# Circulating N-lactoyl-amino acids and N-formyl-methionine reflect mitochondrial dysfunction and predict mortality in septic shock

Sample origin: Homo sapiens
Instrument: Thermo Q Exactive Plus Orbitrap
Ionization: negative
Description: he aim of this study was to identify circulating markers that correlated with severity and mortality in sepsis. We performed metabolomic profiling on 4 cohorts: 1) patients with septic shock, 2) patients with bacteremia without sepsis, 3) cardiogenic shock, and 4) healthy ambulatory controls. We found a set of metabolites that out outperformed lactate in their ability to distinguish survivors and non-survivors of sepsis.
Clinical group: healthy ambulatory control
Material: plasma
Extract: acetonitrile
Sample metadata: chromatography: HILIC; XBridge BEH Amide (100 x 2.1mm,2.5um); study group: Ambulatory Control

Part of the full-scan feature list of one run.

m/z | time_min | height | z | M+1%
382.722 | 3.21 | 5.7e4 | - | -
502.633 | 3.21 | 5.6e4 | - | -
476.182 | 3.21 | 5.6e4 | - | -
275.072 | 3.21 | 5.5e4 | - | -
264.067 | 3.21 | 5.4e4 | - | -
162.023 | 3.21 | 4.6e4 | - | -
167.108 | 3.21 | 4.1e4 | - | -
197.068 | 3.23 | 7.9e5 | 1 | 8
268.801 | 3.23 | 7.7e5 | - | -
577.150 | 3.23 | 7.4e5 | 1 | 26
108.902 | 3.23 | 5.5e5 | - | -
270.798 | 3.23 | 5.5e5 | - | -
266.804 | 3.23 | 5.2e5 | - | -
219.037 | 3.23 | 3.4e5 | - | -
212.839 | 3.23 | 3.1e5 | - | -
326.759 | 3.23 | 2.7e5 | - | -
484.284 | 3.23 | 2.4e5 | 1 | 26
217.027 | 3.23 | 2.3e5 | - | -
282.033 | 3.23 | 2.3e5 | - | -
328.756 | 3.23 | 2.2e5 | - | -
286.772 | 3.23 | 1.8e5 | - | -
371.105 | 3.23 | 1.7e5 | - | -
144.045 | 3.23 | 1.7e5 | - | -
132.900 | 3.23 | 1.5e5 | - | -
324.762 | 3.23 | 1.5e5 | - | -
329.153 | 3.23 | 1.5e5 | - | -
398.105 | 3.23 | 1.4e5 | - | -
275.037 | 3.23 | 1.3e5 | - | -
342.734 | 3.23 | 1.2e5 | - | -
224.819 | 3.23 | 1.2e5 | - | -
562.103 | 3.23 | 1.2e5 | - | -
330.754 | 3.23 | 9.9e4 | - | -
221.035 | 3.23 | 9.9e4 | - | -
152.035 | 3.23 | 9.9e4 | - | -
245.139 | 3.23 | 9.6e4 | - | -
313.057 | 3.23 | 9.5e4 | - | -
288.770 | 3.23 | 9.3e4 | - | -
200.986 | 3.23 | 8.9e4 | - | -
149.045 | 3.23 | 8.8e4 | - | -
123.902 | 3.23 | 8.6e4 | - | -
147.030 | 3.23 | 8.6e4 | - | -
122.025 | 3.23 | 8.0e4 | - | -
293.997 | 3.23 | 7.9e4 | - | -
291.075 | 3.23 | 7.4e4 | - | -
153.030 | 3.23 | 6.9e4 | - | -
90.010 | 3.23 | 6.5e4 | - | -
112.896 | 3.23 | 6.4e4 | - | -
302.065 | 3.23 | 6.4e4 | - | -
584.100 | 3.23 | 6.3e4 | - | -
200.093 | 3.23 | 6.2e4 | - | -
404.687 | 3.23 | 6.1e4 | - | -
460.648 | 3.23 | 5.9e4 | - | -
211.097 | 3.23 | 5.9e4 | - | -
442.677 | 3.23 | 5.8e4 | - | -
204.030 | 3.23 | 5.6e4 | - | -
355.103 | 3.23 | 5.4e4 | - | -
458.651 | 3.23 | 5.4e4 | - | -
267.124 | 3.23 | 5.3e4 | - | -
252.979 | 3.23 | 5.1e4 | - | -
187.134 | 3.23 | 4.9e4 | - | -
340.737 | 3.23 | 4.8e4 | - | -
453.177 | 3.23 | 4.5e4 | - | -
303.068 | 3.23 | 4.3e4 | - | -
501.227 | 3.23 | 4.1e4 | - | -
500.636 | 3.23 | 4.0e4 | - | -
130.996 | 3.23 | 3.2e4 | - | -
134.061 | 3.25 | 5.6e5 | 1 | 10
193.062 | 3.25 | 5.3e5 | 1 | 11
98.967 | 3.25 | 4.5e5 | - | -
135.895 | 3.25 | 3.7e5 | - | -
257.151 | 3.25 | 3.0e5 | - | -
284.775 | 3.25 | 2.8e5 | - | -
261.088 | 3.25 | 2.6e5 | - | -
80.965 | 3.25 | 2.5e5 | - | -
293.176 | 3.25 | 2.3e5 | - | -
291.112 | 3.25 | 1.9e5 | - | -
166.835 | 3.25 | 1.7e5 | - | -
257.078 | 3.25 | 1.5e5 | - | -
272.795 | 3.25 | 1.5e5 | - | -
267.109 | 3.25 | 1.5e5 | - | -
200.057 | 3.25 | 1.4e5 | - | -
449.145 | 3.25 | 1.2e5 | - | -
145.014 | 3.25 | 1.1e5 | - | -
262.060 | 3.25 | 1.1e5 | - | -
169.834 | 3.25 | 1.1e5 | - | -
301.051 | 3.25 | 9.8e4 | - | -
385.010 | 3.25 | 7.9e4 | - | -
384.718 | 3.25 | 7.9e4 | - | -
342.078 | 3.25 | 7.9e4 | - | -
228.813 | 3.25 | 7.5e4 | - | -
346.728 | 3.25 | 7.5e4 | - | -
402.689 | 3.25 | 7.1e4 | - | -
179.048 | 3.25 | 7.0e4 | - | -
192.088 | 3.25 | 6.3e4 | - | -
80.964 | 3.25 | 6.1e4 | - | -
241.031 | 3.25 | 5.8e4 | - | -
388.713 | 3.25 | 5.5e4 | - | -
419.135 | 3.25 | 5.4e4 | - | -
221.053 | 3.25 | 5.4e4 | - | -
196.843 | 3.25 | 5.2e4 | - | -
77.277 | 3.25 | 5.1e4 | - | -
382.016 | 3.25 | 4.9e4 | - | -
359.207 | 3.25 | 4.5e4 | - | -
331.150 | 3.25 | 4.2e4 | - | -
140.047 | 3.25 | 3.8e4 | - | -
243.046 | 3.25 | 3.7e4 | - | -
433.127 | 3.27 | 5.7e5 | 1 | 20
315.042 | 3.27 | 3.3e5 | - | -
113.049 | 3.27 | 3.0e5 | - | -
265.061 | 3.27 | 3.0e5 | - | -
175.025 | 3.27 | 2.5e5 | - | -
383.013 | 3.27 | 1.9e5 | - | -
188.093 | 3.27 | 1.7e5 | - | -
170.997 | 3.27 | 1.6e5 | - | -
465.249 | 3.27 | 1.5e5 | 1 | 31
135.045 | 3.27 | 1.3e5 | - | -
166.984 | 3.27 | 1.1e5 | - | -
444.674 | 3.27 | 9.9e4 | - | -
243.027 | 3.27 | 9.4e4 | - | -
315.164 | 3.27 | 8.7e4 | - | -
488.193 | 3.27 | 8.6e4 | - | -
297.063 | 3.27 | 8.3e4 | - | -
291.084 | 3.27 | 6.9e4 | - | -
161.842 | 3.27 | 6.6e4 | - | -
346.117 | 3.27 | 6.1e4 | - | -
292.071 | 3.27 | 6.0e4 | - | -
172.098 | 3.27 | 5.8e4 | - | -
534.108 | 3.27 | 5.5e4 | - | -
231.027 | 3.27 | 5.4e4 | - | -
156.043 | 3.27 | 5.4e4 | - | -
122.036 | 3.27 | 5.3e4 | - | -
313.120 | 3.27 | 4.2e4 | - | -
273.038 | 3.27 | 3.5e4 | - | -
176.039 | 3.29 | 6.7e5 | - | -
164.839 | 3.29 | 4.4e5 | - | -
220.971 | 3.29 | 4.1e5 | - | -
190.054 | 3.29 | 3.7e5 | - | -
245.061 | 3.29 | 3.2e5 | - | -
112.048 | 3.29 | 1.9e5 | - | -
158.939 | 3.29 | 1.9e5 | - | -
222.968 | 3.29 | 1.7e5 | - | -
197.046 | 3.29 | 1.6e5 | - | -
182.032 | 3.29 | 1.4e5 | - | -
222.077 | 3.29 | 1.3e5 | - | -
163.040 | 3.29 | 1.2e5 | - | -
343.995 | 3.29 | 1.2e5 | - | -
175.001 | 3.29 | 1.2e5 | - | -
184.005 | 3.29 | 1.1e5 | - | -
137.892 | 3.29 | 1.0e5 | - | -
175.098 | 3.29 | 9.6e4 | - | -
495.297 | 3.29 | 8.6e4 | - | -
333.171 | 3.29 | 8.5e4 | - | -
219.024 | 3.29 | 8.4e4 | - | -
443.257 | 3.29 | 7.7e4 | - | -
186.077 | 3.29 | 6.9e4 | - | -
273.057 | 3.29 | 6.5e4 | - | -
186.002 | 3.29 | 6.4e4 | - | -
112.057 | 3.29 | 6.1e4 | - | -
202.961 | 3.29 | 5.9e4 | - | -
277.033 | 3.29 | 5.7e4 | - | -
159.939 | 3.29 | 5.4e4 | - | -
258.992 | 3.29 | 4.7e4 | - | -
173.057 | 3.29 | 4.6e4 | - | -
187.097 | 3.29 | 4.4e4 | - | -
311.077 | 3.29 | 4.3e4 | - | -
400.102 | 3.29 | 4.1e4 | - | -
172.062 | 3.29 | 3.1e4 | - | -
208.935 | 3.31 | 7.6e5 | - | -
164.058 | 3.31 | 5.3e5 | - | -
162.842 | 3.31 | 4.9e5 | - | -
195.103 | 3.31 | 2.9e5 | 1 | 14
149.025 | 3.31 | 1.6e5 | - | -
200.034 | 3.31 | 1.6e5 | - | -
277.089 | 3.31 | 1.1e5 | - | -
209.934 | 3.31 | 8.6e4 | - | -
161.009 | 3.31 | 8.5e4 | - | -
250.982 | 3.31 | 7.9e4 | - | -
167.002 | 3.31 | 7.4e4 | - | -
221.970 | 3.31 | 5.8e4 | - | -
442.141 | 3.31 | 5.0e4 | - | -
239.103 | 3.31 | 4.5e4 | - | -
257.176 | 3.31 | 4.3e4 | - | -
240.028 | 3.31 | 4.2e4 | - | -
330.919 | 3.33 | 7.7e5 | 1 | 19
252.942 | 3.33 | 6.7e5 | - | -
210.932 | 3.33 | 3.3e5 | - | -
312.909 | 3.33 | 3.2e5 | 1 | 21
276.978 | 3.33 | 3.2e5 | - | -
254.939 | 3.33 | 2.6e5 | - | -
329.923 | 3.33 | 1.6e5 | - | -
253.942 | 3.33 | 1.1e5 | - | -
278.975 | 3.33 | 1.1e5 | - | -
236.928 | 3.33 | 6.3e4 | - | -
275.982 | 3.33 | 6.3e4 | - | -
202.032 | 3.33 | 5.7e4 | - | -
279.087 | 3.33 | 5.1e4 | - | -
528.263 | 3.33 | 5.1e4 | - | -
300.968 | 3.33 | 4.9e4 | - | -
277.977 | 3.33 | 4.9e4 | - | -
316.045 | 3.33 | 3.9e4 | - | -
94.922 | 3.33 | 3.6e4 | - | -
234.150 | 3.35 | 2.8e5 | - | -
234.931 | 3.35 | 1.4e5 | - | -
172.958 | 3.35 | 6.5e4 | - | -
311.912 | 3.35 | 6.0e4 | - | -
380.905 | 3.35 | 4.7e4 | - | -
222.991 | 3.35 | 4.6e4 | - | -
348.089 | 3.35 | 3.8e4 | - | -
163.840 | 3.35 | 3.1e4 | - | -
257.925 | 3.37 | 6.8e4 | - | -
434.893 | 3.37 | 4.2e4 | - | -
258.921 | 3.39 | 3.3e5 | - | -
276.932 | 3.39 | 1.4e5 | - | -
346.092 | 3.39 | 9.7e4 | - | -
310.115 | 3.39 | 7.3e4 | - | -
259.921 | 3.39 | 5.7e4 | - | -
250.945 | 3.39 | 4.3e4 | - | -
260.918 | 3.39 | 3.5e4 | - | -
336.899 | 3.39 | 2.8e4 | - | -
245.078 | 3.41 | 2.6e5 | 1 | 10
385.028 | 3.41 | 5.1e4 | - | -
286.912 | 3.41 | 4.5e4 | - | -
305.099 | 3.41 | 4.3e4 | - | -
282.052 | 3.41 | 3.0e4 | - | -
253.019 | 3.43 | 7.8e4 | - | -
158.119 | 3.43 | 7.8e4 | - | -
275.935 | 3.43 | 2.9e4 | - | -
185.022 | 3.45 | 3.1e5 | 1 | 5
114.031 | 3.45 | 2.1e5 | - | -
193.013 | 3.45 | 1.8e5 | - | -
97.005 | 3.45 | 1.2e5 | - | -
232.925 | 3.45 | 5.0e4 | - | -
158.034 | 3.45 | 3.5e4 | - | -
305.055 | 3.47 | 8.1e5 | 1 | 11
197.032 | 3.47 | 1.1e5 | - | -
195.010 | 3.47 | 5.7e4 | - | -
137.036 | 3.49 | 9.5e4 | - | -
293.055 | 3.49 | 4.9e4 | - | -
248.023 | 3.51 | 2.7e4 | - | -
200.951 | 3.53 | 8.7e4 | - | -
301.120 | 3.53 | 5.6e4 | - | -
217.062 | 3.53 | 4.5e4 | - | -
619.289 | 3.55 | 4.6e5 | 1 | 29
215.015 | 3.55 | 3.6e5 | 1 | 6
199.954 | 3.55 | 1.3e5 | 1 | 17
599.321 | 3.55 | 1.2e5 | - | -
621.304 | 3.55 | 5.6e4 | - | -
730.001 | 3.55 | 3.0e4 | - | -
783.006 | 3.55 | 2.9e4 | - | -
211.002 | 3.57 | 2.2e5 | - | -
597.305 | 3.57 | 8.9e4 | - | -
212.999 | 3.57 | 7.9e4 | - | -
265.112 | 3.59 | 8.0e5 | - | -
595.289 | 3.59 | 1.4e5 | - | -
180.053 | 3.59 | 1.2e5 | - | -
77.277 | 3.59 | 8.8e4 | - | -
178.966 | 3.59 | 3.8e4 | - | -
332.077 | 3.59 | 3.5e4 | - | -
110.917 | 3.59 | 3.2e4 | - | -
278.055 | 3.59 | 2.8e4 | - | -
837.339 | 3.61 | 5.1e4 | - | -
183.052 | 3.61 | 3.8e4 | - | -
498.325 | 3.61 | 3.3e4 | - | -
163.061 | 3.63 | 1.6e5 | - | -
262.620 | 3.63 | 1.0e5 | - | -
120.977 | 3.63 | 3.5e4 | - | -
243.135 | 3.65 | 7.6e5 | 1 | 12
139.985 | 3.65 | 3.3e5 | - | -
267.035 | 3.65 | 2.0e5 | - | -
462.177 | 3.65 | 1.2e5 | - | -
108.920 | 3.65 | 8.4e4 | - | -
223.082 | 3.65 | 7.7e4 | - | -
80.975 | 3.65 | 2.9e4 | - | -
263.628 | 3.67 | 6.3e5 | 2 | 27
112.999 | 3.67 | 4.8e5 | - | -
528.264 | 3.67 | 3.4e5 | 1 | 33
197.958 | 3.67 | 2.7e5 | - | -
193.979 | 3.67 | 2.1e5 | - | -
350.088 | 3.67 | 1.9e5 | - | -
144.970 | 3.67 | 1.6e5 | - | -
277.096 | 3.67 | 1.4e5 | - | -
252.088 | 3.67 | 1.2e5 | - | -
253.218 | 3.67 | 9.1e4 | - | -
242.117 | 3.67 | 9.1e4 | - | -
329.483 | 3.67 | 6.5e4 | - | -
279.093 | 3.67 | 5.9e4 | - | -
138.988 | 3.67 | 5.9e4 | - | -
98.036 | 3.67 | 5.3e4 | - | -
167.035 | 3.67 | 5.1e4 | - | -
330.481 | 3.67 | 4.7e4 | - | -
164.984 | 3.67 | 4.1e4 | - | -
127.943 | 3.67 | 3.8e4 | - | -
476.183 | 3.67 | 3.6e4 | - | -
197.068 | 3.69 | 7.1e5 | 1 | 8
140.976 | 3.69 | 5.3e5 | 1 | 6
264.101 | 3.69 | 3.6e5 | - | -
195.976 | 3.69 | 2.8e5 | - | -
127.051 | 3.69 | 2.5e5 | - | -
125.946 | 3.69 | 1.3e5 | - | -
333.171 | 3.69 | 8.8e4 | - | -
106.923 | 3.69 | 8.4e4 | - | -
126.056 | 3.69 | 7.7e4 | - | -
302.928 | 3.69 | 6.4e4 | - | -
134.013 | 3.69 | 5.9e4 | - | -
500.321 | 3.69 | 4.5e4 | - | -
258.975 | 3.69 | 4.2e4 | - | -
696.663 | 3.69 | 4.2e4 | - | -
356.983 | 3.69 | 3.8e4 | - | -
169.087 | 3.69 | 3.3e4 | - | -
199.970 | 3.69 | 2.8e4 | - | -
563.134 | 3.71 | 5.1e5 | 1 | 29
87.973 | 3.71 | 4.0e5 | - | -
89.970 | 3.71 | 2.8e5 | - | -
126.031 | 3.71 | 2.4e5 | - | -
187.098 | 3.71 | 2.4e5 | - | -
74.940 | 3.71 | 2.3e5 | - | -
302.114 | 3.71 | 1.7e5 | - | -
127.015 | 3.71 | 1.6e5 | - | -
288.779 | 3.71 | 1.6e5 | - | -
197.973 | 3.71 | 1.4e5 | - | -
123.949 | 3.71 | 1.4e5 | - | -
121.033 | 3.71 | 1.1e5 | - | -
125.036 | 3.71 | 1.1e5 | - | -
452.193 | 3.71 | 9.3e4 | - | -
468.187 | 3.71 | 8.5e4 | - | -
291.210 | 3.71 | 7.7e4 | - | -
99.926 | 3.71 | 6.8e4 | - | -
695.999 | 3.71 | 5.8e4 | - | -
91.967 | 3.71 | 5.4e4 | - | -
138.020 | 3.71 | 5.3e4 | - | -
248.980 | 3.71 | 5.2e4 | - | -
303.980 | 3.71 | 5.1e4 | - | -
498.990 | 3.71 | 4.9e4 | - | -
100.041 | 3.71 | 4.4e4 | - | -
945.010 | 3.71 | 4.3e4 | 2 | 142
355.984 | 3.71 | 4.2e4 | - | -
218.941 | 3.71 | 4.1e4 | - | -
354.986 | 3.71 | 3.9e4 | - | -
355.919 | 3.71 | 3.7e4 | - | -
785.003 | 3.71 | 3.4e4 | - | -
250.976 | 3.71 | 3.1e4 | - | -
128.035 | 3.73 | 8.6e5 | 1 | 6
615.103 | 3.73 | 6.8e5 | 1 | 29
112.999 | 3.73 | 6.2e5 | 1 | 11
131.035 | 3.73 | 5.6e5 | - | -
166.018 | 3.73 | 4.7e5 | - | -
145.051 | 3.73 | 4.6e5 | - | -
105.019 | 3.73 | 3.4e5 | - | -
173.082 | 3.73 | 3.4e5 | - | -
159.066 | 3.73 | 2.9e5 | - | -
130.051 | 3.73 | 2.5e5 | - | -
108.029 | 3.73 | 2.4e5 | - | -
257.176 | 3.73 | 1.8e5 | - | -
196.028 | 3.73 | 1.8e5 | - | -
112.015 | 3.73 | 1.8e5 | - | -
72.993 | 3.73 | 1.8e5 | - | -
222.077 | 3.73 | 1.6e5 | - | -
319.059 | 3.73 | 1.5e5 | - | -
123.048 | 3.73 | 1.2e5 | - | -
357.083 | 3.73 | 1.2e5 | - | -
143.071 | 3.73 | 1.1e5 | - | -
128.010 | 3.73 | 1.1e5 | - | -
120.049 | 3.73 | 1.1e5 | - | -
157.062 | 3.73 | 1.0e5 | - | -
107.050 | 3.73 | 9.1e4 | - | -
838.005 | 3.73 | 8.5e4 | - | -
201.113 | 3.73 | 8.4e4 | - | -
509.275 | 3.73 | 8.1e4 | - | -
836.008 | 3.73 | 5.7e4 | - | -
290.776 | 3.73 | 5.5e4 | - | -
694.000 | 3.73 | 5.4e4 | - | -
134.036 | 3.73 | 3.8e4 | - | -
88.004 | 3.75 | 8.6e5 | - | -
94.981 | 3.75 | 7.8e5 | - | -
129.056 | 3.75 | 7.7e5 | 1 | 8
160.842 | 3.75 | 7.3e5 | - | -
162.839 | 3.75 | 7.0e5 | - | -
220.114 | 3.75 | 6.3e5 | - | -
144.067 | 3.75 | 5.9e5 | - | -
79.957 | 3.75 | 5.9e5 | - | -
129.036 | 3.75 | 5.7e5 | - | -
158.082 | 3.75 | 3.9e5 | - | -
279.233 | 3.75 | 3.6e5 | 1 | 17
281.249 | 3.75 | 3.6e5 | 1 | 22
188.093 | 3.75 | 3.6e5 | - | -
132.055 | 3.75 | 3.5e5 | 1 | 14
119.045 | 3.75 | 3.3e5 | - | -
224.056 | 3.75 | 3.2e5 | - | -
167.046 | 3.75 | 3.2e5 | - | -
151.007 | 3.75 | 3.2e5 | - | -
255.160 | 3.75 | 3.1e5 | - | -
251.021 | 3.75 | 2.9e5 | - | -
584.100 | 3.75 | 2.8e5 | 1 | 32
106.981 | 3.75 | 2.6e5 | - | -
93.997 | 3.75 | 2.5e5 | - | -
125.991 | 3.75 | 2.5e5 | - | -
210.033 | 3.75 | 2.4e5 | - | -
241.087 | 3.75 | 2.4e5 | - | -
254.040 | 3.75 | 2.3e5 | - | -
183.139 | 3.75 | 2.2e5 | - | -
